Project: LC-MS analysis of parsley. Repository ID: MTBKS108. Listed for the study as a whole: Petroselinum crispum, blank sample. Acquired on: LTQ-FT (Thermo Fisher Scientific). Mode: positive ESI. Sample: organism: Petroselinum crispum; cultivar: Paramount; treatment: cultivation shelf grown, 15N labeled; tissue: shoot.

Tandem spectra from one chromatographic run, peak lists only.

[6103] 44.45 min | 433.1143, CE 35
271.1531=100 367.1645=6 389.4273=5 415.3504=23

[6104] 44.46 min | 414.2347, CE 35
132.9167=12 150.8662=11 165.0406=4 207.0481=100 213.0945=8 288.2562=5
298.2198=4 301.2168=16 328.0267=19 332.9316=7 354.2865=5 355.2714=4
370.2004=8 378.4465=4 386.3824=8 395.3661=21 396.3545=34 397.3382=8
405.2775=5

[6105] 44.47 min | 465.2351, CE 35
184.9717=6 249.9211=7 289.1462=16 303.1900=13 330.3815=6 335.1514=9
341.7592=6 359.2688=6 384.3207=12 396.9756=5 403.1296=8 404.9286=8
419.2436=6 421.5032=6 429.1347=12 433.2340=18 435.3005=30 436.3823=11
447.3145=100 448.3261=6 449.8329=12 452.1181=7

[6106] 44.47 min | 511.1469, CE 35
245.0773=100 263.1288=32 335.2634=17 467.2440=5 479.2235=5 493.1963=90

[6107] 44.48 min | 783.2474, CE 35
255.1734=7 271.0025=55 419.3436=10 503.0188=7 519.2000=9 535.2249=25
607.4382=7 620.7819=7 651.1470=39 652.4828=19 653.1078=61 678.4830=13
697.5167=7 732.0807=8 739.6009=17 746.6651=13 750.4476=37 751.4992=100
764.2970=37 765.3648=49 766.9133=7 772.0236=10

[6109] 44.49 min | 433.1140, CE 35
271.1524=100 415.3564=12

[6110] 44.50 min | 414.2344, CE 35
149.0117=10 171.0084=12 191.1803=17 207.0957=100 235.2225=9 270.9579=14
290.0457=14 291.3357=8 303.1986=13 310.3514=8 326.7713=8 328.2861=9
333.2773=10 337.0867=18 339.8905=9 370.3405=18 387.2813=10 391.3944=8
395.3850=81 396.4082=70 397.6674=15 405.2825=9

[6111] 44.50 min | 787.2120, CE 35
287.1660=46 309.1452=24 317.1720=80 329.2087=9 339.0813=23 359.2088=12
449.0452=22 467.4729=11 479.1217=66 493.3060=14 525.3064=15 591.2894=6
595.4755=13 623.3340=14 625.0854=27 711.5083=19 736.3705=10 737.3533=48
754.2181=23 755.3375=100 768.4055=26 769.3922=64

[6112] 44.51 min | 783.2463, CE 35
271.1534=11 287.0718=8 403.1307=6 426.1238=5 519.2177=16 534.6445=4
535.3478=16 621.2167=5 651.1909=34 652.1157=10 653.2823=32 700.7818=7
719.7628=6 732.3620=5 746.0936=8 747.2746=8 750.5534=40 751.5525=100
764.2318=26 765.3192=34

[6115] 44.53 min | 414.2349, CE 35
145.1070=10 175.1251=10 176.0911=13 207.1626=100 207.9013=13 225.2240=19
257.0229=8 258.1779=11 301.0410=8 301.8598=8 327.8810=8 340.1057=23
348.1702=24 354.3739=7 356.4353=18 358.1414=10 366.8745=8 370.3045=19
395.3373=84 396.3473=68 397.2524=14 404.7992=15

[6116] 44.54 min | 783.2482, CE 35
255.0774=7 270.9768=13 519.2283=10 535.2651=24 584.7975=5 651.1217=22
652.3425=18 653.2056=26 737.7928=5 750.6051=37 751.4512=100 764.4033=16
765.3824=24

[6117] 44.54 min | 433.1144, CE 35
185.0380=4 271.0639=100 272.1402=6 415.2437=10

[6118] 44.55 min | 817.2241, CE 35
271.0331=5 287.1938=11 317.0973=100 318.1072=6 321.1244=8 322.2530=5
339.1526=55 359.2740=29 360.0750=5 421.1370=7 461.2444=11 479.1498=79
480.1419=11 493.1353=7 637.1078=4 655.1445=40 656.2239=11 771.2740=5
799.3549=12

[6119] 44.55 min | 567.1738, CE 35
271.1281=13 272.1259=25 273.2259=19 315.0510=26 369.1627=20 387.1111=19
391.2890=39 405.1885=100 417.2220=10 433.0905=6 434.4835=28 435.1807=44
447.2861=6 459.1145=11 463.2814=4 513.0457=9 523.4029=6 531.1671=17
548.4998=17 549.3168=41

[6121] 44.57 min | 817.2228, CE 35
287.0482=5 315.3831=4 317.2140=88 321.2679=4 339.0837=69 359.2144=28
383.0303=5 461.1646=9 479.1609=100 493.2488=8 522.2161=18 577.3038=6
626.5146=5 637.2812=8 652.2679=9 654.0432=16 655.0977=40 684.2620=20
784.4630=11 798.7659=14 799.5172=6

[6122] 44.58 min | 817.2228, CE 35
287.1154=6 317.1696=100 321.1096=9 339.1215=51 359.1359=23 461.1686=8
479.1827=91 637.0511=7 655.1462=30 685.1326=5 799.1635=12

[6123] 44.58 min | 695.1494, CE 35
271.0910=100 519.1326=24 609.1856=24 677.3626=5

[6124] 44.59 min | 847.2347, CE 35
317.1806=100 351.2641=8 359.2423=17 368.9896=45 420.1638=7 450.2133=16
461.1841=17 479.1150=80 531.0172=11 551.9282=5 564.3154=4 633.2040=6
644.0390=6 645.6313=9 683.4178=10 685.3018=19 803.5259=14 828.8436=36
829.5229=5

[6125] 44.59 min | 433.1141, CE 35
271.0840=100 272.1205=4 415.2197=13

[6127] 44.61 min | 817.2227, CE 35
287.1643=14 317.0754=99 321.1486=11 339.0908=51 341.1183=9 359.1659=27
383.3069=6 461.2098=6 479.1937=100 487.1605=9 493.2382=5 521.0747=5
522.2084=6 637.1315=11 652.3973=8 654.6841=11 655.3016=24 658.2009=7
684.2812=17 784.2977=17 798.2648=7 799.2950=14

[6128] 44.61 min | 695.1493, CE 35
271.0856=100 519.1603=24 609.2258=22 677.0925=7

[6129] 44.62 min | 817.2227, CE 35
287.3155=4 317.1644=93 321.1347=9 339.1230=46 359.1316=27 461.2162=7
479.1110=100 637.3731=8 655.1439=30 781.4062=5 799.2166=15

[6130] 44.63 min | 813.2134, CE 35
271.1475=33 433.1412=5 519.2264=100 651.2189=63

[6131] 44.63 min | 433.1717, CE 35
167.0345=9 184.9019=9 225.1457=82 271.1012=100 369.0652=4 388.8169=13
404.9916=4 414.6702=11 415.2782=24 423.6969=5

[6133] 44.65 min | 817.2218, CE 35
302.3058=9 317.2117=100 321.2361=10 339.0417=52 359.2822=24 369.2549=4
478.5575=8 479.2097=64 493.2360=7 520.3201=7 521.2636=16 522.2312=14
637.4369=8 652.4699=10 653.3760=9 654.3121=22 655.2651=15 658.2433=5
684.2174=12 784.0535=7 799.3262=19

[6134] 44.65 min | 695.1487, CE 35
271.0316=100 519.1485=25 609.2499=24 651.2762=4 677.2845=5

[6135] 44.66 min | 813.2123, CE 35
271.0953=38 433.2097=5 519.1744=100 651.1695=68

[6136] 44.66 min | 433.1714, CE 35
167.0497=7 185.0235=12 225.0620=100 227.1978=6 245.2114=4 256.1198=9
271.1817=91 276.9992=4 291.1868=9 313.1401=7 327.1608=5 340.1836=10
369.1322=9 371.2100=8 388.4384=11 397.2970=6 405.3401=6 414.2341=6
415.2727=33 423.8108=5

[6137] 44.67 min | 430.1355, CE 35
231.1082=19 232.2555=15 254.1768=24 281.2621=13 307.2036=13 317.2362=9
322.3514=11 340.9368=11 356.3011=10 365.1637=16 367.3559=16 385.3240=51
391.0421=9 393.4764=25 394.9945=14 399.4866=9 402.1861=11 403.3390=9
411.2789=100 412.4221=44 413.2649=16 420.3560=34

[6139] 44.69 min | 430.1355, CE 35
145.0730=6 165.1861=8 204.8272=8 209.1825=9 221.2127=5 248.8612=13
271.2939=6 323.0820=7 325.0657=7 348.1400=8 376.7824=25 385.3047=6
393.3122=29 394.9487=24 399.3880=8 400.4366=8 411.3158=100 412.2296=18
412.8436=40

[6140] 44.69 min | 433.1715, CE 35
149.0562=7 185.1921=8 187.0900=7 225.1807=100 226.1675=12 241.2064=10
256.2715=23 271.1371=90 285.2999=9 291.2273=5 318.8872=6 333.2204=5
341.3661=14 368.8933=10 373.4330=7 376.3322=6 387.1411=6 391.3184=10
414.3264=13 415.2974=55 416.4758=5 418.2736=6

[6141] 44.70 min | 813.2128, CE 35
271.1288=34 433.2065=5 519.1312=100 651.2359=69

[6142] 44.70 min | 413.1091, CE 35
138.0688=10 142.9600=17 200.9811=12 205.0061=12 251.1630=14 257.0496=12
271.1428=8 282.1921=10 316.2526=11 340.0829=29 342.3508=10 366.2914=20
381.1285=15 394.2707=41 395.1811=100 397.3224=11 398.3376=12

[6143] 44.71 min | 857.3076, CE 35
513.2812=6 631.3827=10 646.6674=7 647.3001=4 663.4540=13 667.5369=7
681.6817=6 698.7981=15 699.5126=11 771.4579=5 807.2903=41 821.2155=16
824.8641=27 825.4932=56 838.5565=20 839.3604=100

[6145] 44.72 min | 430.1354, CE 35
200.8652=10 203.1897=11 225.2330=11 229.1009=15 255.2353=11 257.2842=16
275.2990=15 276.1742=14 288.3172=9 311.2186=14 315.1798=13 323.6798=16
366.4024=10 371.3817=19 383.1960=28 394.3132=15 399.0321=21 403.4759=14
411.2970=100 412.9325=20 420.9869=25

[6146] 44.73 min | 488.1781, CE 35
162.9045=8 288.9307=21 307.0427=55 469.4586=5 470.0726=9 470.8228=100

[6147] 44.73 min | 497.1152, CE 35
315.1349=7 451.1432=7 461.1245=27 478.9756=100

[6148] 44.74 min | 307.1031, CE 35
126.9970=40 144.9351=15 162.9316=6 187.0620=23 205.0632=85 271.0458=27
289.1219=100

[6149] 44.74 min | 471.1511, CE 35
162.9723=5 179.1230=7 205.1209=39 223.1480=100 277.2721=4 288.9552=10
307.1377=8 309.3333=21 347.2327=34 385.2390=12 389.0731=23 395.3779=4
407.2196=8 409.2969=5 427.2874=36 434.4372=5 435.1171=19 452.2004=9
453.2069=72

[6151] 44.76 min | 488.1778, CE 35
162.8948=5 288.9887=24 307.1183=40 470.1186=13 470.7425=100

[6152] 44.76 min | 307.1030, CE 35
109.0445=7 127.0135=43 144.9019=17 162.8945=13 187.0515=27 204.9841=100
270.9826=30 289.1693=90

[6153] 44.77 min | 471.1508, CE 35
145.0572=5 163.0096=16 179.0883=4 205.0608=24 223.1011=100 260.1723=4
289.1338=11 306.9107=38 308.3022=5 309.1828=18 347.2109=43 389.2232=14
425.2412=6 427.1905=22 434.5206=6 435.2388=20 453.0412=69

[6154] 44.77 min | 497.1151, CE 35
315.1882=7 443.0999=4 461.0898=25 478.9892=100

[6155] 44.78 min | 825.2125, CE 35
247.0464=51 457.3364=100 481.3872=31 541.6553=41 555.7248=48 613.7858=38
710.7250=38 751.6577=38 781.3361=54 806.5510=34 807.6031=64

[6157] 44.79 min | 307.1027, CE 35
108.9993=6 126.9728=45 144.9503=13 162.9808=13 186.9517=27 205.0523=100
270.9669=31 288.9874=89

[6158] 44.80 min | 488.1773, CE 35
162.9682=7 289.0191=27 306.8885=50 470.0042=20 470.8167=100

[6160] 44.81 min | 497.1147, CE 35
315.1045=5 461.1718=24 478.9585=100

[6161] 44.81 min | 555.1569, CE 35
307.1868=7 375.0775=7 393.1384=7 410.9752=11 457.1099=5 475.1351=6
501.1271=16 519.1328=85 536.5575=23 537.1779=100

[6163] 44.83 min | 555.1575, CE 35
307.0776=6 375.0325=4 393.1488=10 410.9394=11 457.1539=5 475.0588=4
501.1744=13 519.0449=77 536.9789=100

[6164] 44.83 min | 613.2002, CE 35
307.0961=11 318.2203=6 450.5135=11 451.3245=7 468.9641=9 479.3535=5
480.1721=4 493.1319=8 559.0798=16 577.1442=68 594.9975=100

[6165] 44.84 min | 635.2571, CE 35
211.0648=19 229.2259=5 315.1842=5 317.1002=100 337.1691=11 355.2448=47
359.2215=5 425.3489=4 437.1749=7 459.2386=23 487.1995=6 552.8881=6
574.8917=7 591.4205=9 599.1346=8 607.4243=13 616.4330=9 617.3378=62

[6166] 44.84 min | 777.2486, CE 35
271.3209=15 289.1683=21 305.1917=13 415.5000=19 419.3748=14 471.3257=40
483.2834=17 507.4171=83 559.2878=58 601.4537=20 614.6603=23 623.1535=20
644.7316=14 662.7872=14 675.3705=44 677.4616=18 686.2219=15 691.4601=36
728.5468=23 733.2532=80 758.2908=59 759.4554=100

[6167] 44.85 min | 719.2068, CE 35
363.1940=5 490.7534=4 511.3699=9 542.3617=11 543.3958=77 556.2526=5
557.2822=7 587.4398=8 589.4359=4 656.2972=4 659.3500=4 664.1160=9
667.5538=9 675.5730=5 676.9304=5 682.4712=11 688.4546=4 700.1708=100
701.1929=34

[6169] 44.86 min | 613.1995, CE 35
307.2328=5 318.2914=6 433.0247=5 451.1819=5 469.0707=5 559.1761=13
564.6132=6 577.1377=56 594.3469=13 595.1227=100

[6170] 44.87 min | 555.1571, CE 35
288.9906=4 307.0458=7 392.9776=12 411.0236=9 501.0363=10 519.0909=79
536.3660=9 537.0125=100

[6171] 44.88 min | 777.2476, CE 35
271.1345=37 319.3571=14 413.9870=15 463.3351=12 482.3347=12 489.2307=13
507.3839=62 541.0994=11 559.1273=67 602.8085=14 613.5726=13 614.4233=53
615.4020=12 631.3907=11 644.7354=13 656.5280=11 675.1331=11 687.8749=13
691.3973=30 733.4253=100 741.0792=12 759.3704=49

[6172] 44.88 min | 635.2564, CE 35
211.0167=12 302.3027=12 303.2688=5 317.2103=100 337.2199=14 355.2462=73
437.3497=16 459.2615=22 479.1846=6 495.1924=5 504.9720=6 549.4406=6
587.4402=6 591.1542=6 599.4007=11 602.3688=6 603.0206=9 606.7367=6
616.8181=19 617.4482=43 626.0009=4

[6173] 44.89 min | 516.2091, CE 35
162.9666=63 187.0404=5 253.0962=6 270.9842=39 289.0356=100 306.9564=95

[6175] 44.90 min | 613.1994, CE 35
318.3394=5 433.1406=6 469.2264=6 480.3771=5 493.5022=6 541.1867=5
559.0327=13 576.6116=12 577.2293=59 595.0436=100

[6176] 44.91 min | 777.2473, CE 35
271.2351=72 349.3860=10 385.1428=12 403.2781=18 463.3992=16 471.3376=12
481.3890=10 507.3860=100 509.5055=13 527.6505=10 559.2084=94 596.4496=11
614.3221=41 647.2180=17 691.3837=33 729.1464=18 733.2900=64 741.1331=17
743.5457=12 746.2070=12 757.8399=29 759.3845=59

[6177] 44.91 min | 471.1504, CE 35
163.0339=12 179.0381=17 205.1425=40 206.1874=11 223.1225=100 224.1848=64
247.0619=12 265.0760=9 308.1461=10 310.0416=6 347.2095=69 348.3221=38
380.6914=4 389.1653=17 389.9380=14 427.2431=5 436.0114=7 453.4933=20
454.1567=41 455.0958=7 462.2527=5

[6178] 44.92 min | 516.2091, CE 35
162.9108=50 270.9775=36 288.8605=100 307.0521=77

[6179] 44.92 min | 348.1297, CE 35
125.9275=47 126.8863=6 145.0548=35 150.0495=6 156.0693=6 162.9790=4
167.9522=27 169.0349=4 185.9849=22 187.0033=6 204.0815=36 205.0628=5
209.0310=4 228.0703=5 247.1643=23 268.1794=18 270.0654=16 286.1283=52
288.1753=10 312.0912=25 330.1255=100
